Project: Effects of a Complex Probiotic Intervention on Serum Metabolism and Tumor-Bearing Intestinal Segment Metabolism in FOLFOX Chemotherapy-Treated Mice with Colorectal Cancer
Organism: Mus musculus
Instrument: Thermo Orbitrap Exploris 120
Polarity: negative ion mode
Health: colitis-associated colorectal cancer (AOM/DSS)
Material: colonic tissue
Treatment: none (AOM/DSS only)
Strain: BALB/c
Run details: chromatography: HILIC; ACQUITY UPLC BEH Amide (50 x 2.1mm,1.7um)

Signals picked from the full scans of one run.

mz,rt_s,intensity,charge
442.154,201,5.7e6,-
229.080,201,3.2e6,-
316.049,201,2.6e6,-
118.050,201,1.2e8,1
203.028,201,8.9e6,1
74.024,201,7.3e6,-
195.050,201,5.6e6,1
501.192,201,3.4e6,-
191.067,202,3.7e6,-
99.006,203,4.5e6,-
129.019,204,1.1e7,1
85.029,204,4.6e6,1
146.965,205,5.2e6,-
165.019,206,1.6e7,1
89.024,206,3.2e6,-
74.024,207,4.7e6,1
146.965,208,7.7e6,-
145.014,210,7.7e6,1
101.024,210,2.8e6,1
150.031,210,2.5e6,-
161.045,211,3.3e6,1
308.097,212,6.7e6,1
145.061,213,5.0e7,1
313.112,213,1.3e7,1
230.038,213,9.6e6,1
227.064,213,5.6e6,1
104.035,213,5.5e6,-
103.003,213,3.0e6,-
131.046,213,3.3e6,-
115.003,214,3.3e7,1
104.035,214,2.2e7,-
71.014,214,5.3e6,-
272.085,214,4.1e6,1
189.012,215,2.9e6,1
146.965,218,3.5e6,-
121.044,219,1.6e7,1
495.168,219,6.6e6,1
103.003,219,4.4e6,-
101.024,219,3.2e6,1
131.035,219,2.5e6,-
117.019,219,1.9e7,1
242.051,220,1.2e7,1
188.056,220,7.9e6,1
193.035,220,6.2e6,1
121.032,220,5.0e6,-
215.032,220,2.4e6,-
239.076,221,7.1e7,1
179.055,221,7.0e7,1
284.097,221,1.1e7,1
131.046,221,9.0e6,1
161.045,221,6.9e6,1
325.124,221,6.2e6,1
182.022,221,4.7e6,1
311.108,221,2.9e6,1
116.071,221,2.7e6,1
316.115,221,4.6e7,1
242.079,221,2.2e7,1
573.217,221,6.6e6,1
398.118,221,2.8e6,1
147.029,222,4.1e6,-
174.040,223,5.0e7,1
403.147,224,2.4e6,1
146.045,225,1.5e8,1
214.048,225,5.5e7,1
152.059,225,5.2e7,-
383.082,225,7.4e6,1
128.035,225,5.4e6,1
261.072,225,5.2e6,-
451.084,225,3.9e6,-
102.056,225,3.7e6,-
429.103,225,3.0e6,-
389.096,225,2.5e6,-
315.080,225,1.1e7,1
321.093,225,7.1e6,1
337.061,225,3.0e6,1
304.060,225,2.4e6,1
301.064,227,3.6e6,-
229.011,227,2.9e6,-
132.030,228,5.5e7,1
287.048,228,1.1e7,1
115.003,228,6.1e6,1
133.013,229,1.1e8,1
236.987,229,4.7e6,-
382.099,229,4.5e6,1
352.995,229,2.7e6,-
273.037,230,4.8e6,1
89.024,230,4.5e6,-
306.075,231,2.7e6,-
217.082,232,2.4e6,1
141.016,233,3.8e6,-
233.077,235,2.8e6,1
258.038,235,3.6e6,1
321.086,237,5.3e6,1
194.926,240,2.5e8,1
96.960,240,2.1e8,1
174.937,240,4.9e6,-
195.926,240,3.8e6,-
176.916,240,2.7e6,-
292.894,240,2.5e6,-
216.908,242,8.3e6,-
88.988,242,7.4e6,-
133.014,243,7.6e6,-
110.985,244,3.8e6,1
333.058,244,3.3e7,1
173.008,244,2.5e7,1
85.029,244,2.5e6,1
133.014,245,7.8e6,1
346.054,245,5.2e6,1
325.033,246,5.5e6,1
317.098,246,3.1e6,1
212.980,247,2.4e7,1
229.011,248,4.7e6,1
289.067,249,1.0e7,1
271.056,249,5.8e6,1
337.081,250,6.8e6,1
445.052,251,2.4e6,-
354.060,252,3.5e6,1
347.038,252,7.3e6,1
300.048,253,2.7e6,1
261.072,255,2.5e6,1
275.088,256,5.1e6,1
154.974,259,1.4e7,1
289.032,260,2.7e6,1
191.019,263,6.0e7,1
96.969,264,3.7e6,-
174.988,265,4.3e6,1
259.021,266,1.9e7,1
519.050,266,4.3e6,1
356.999,266,6.4e6,1
366.982,266,4.0e6,-
140.011,270,5.6e6,-
78.959,270,3.5e6,-
237.988,270,2.6e6,1
88.988,271,9.6e6,-
96.969,272,1.4e7,-
194.946,272,6.9e6,-
176.935,272,2.7e6,-
292.922,272,2.7e6,-
611.142,274,1.1e7,1
89.024,274,5.3e6,-
305.068,274,3.2e6,2
709.119,274,2.5e6,1
88.988,277,1.1e7,1
89.024,278,5.6e6,-
242.079,278,3.9e6,1
280.034,278,2.6e6,1
96.969,279,1.3e7,-
89.024,280,5.9e6,-
343.993,288,3.4e6,1
88.988,290,1.0e7,-
89.024,294,6.6e6,-
89.024,299,7.0e6,-
88.988,300,1.0e7,-
89.024,307,6.9e6,-
288.949,309,5.2e6,-
372.969,309,2.4e6,1
194.905,310,6.9e6,-
272.882,311,2.6e6,-
141.016,317,2.6e6,-
146.965,318,2.7e6,-
141.016,322,2.6e6,-
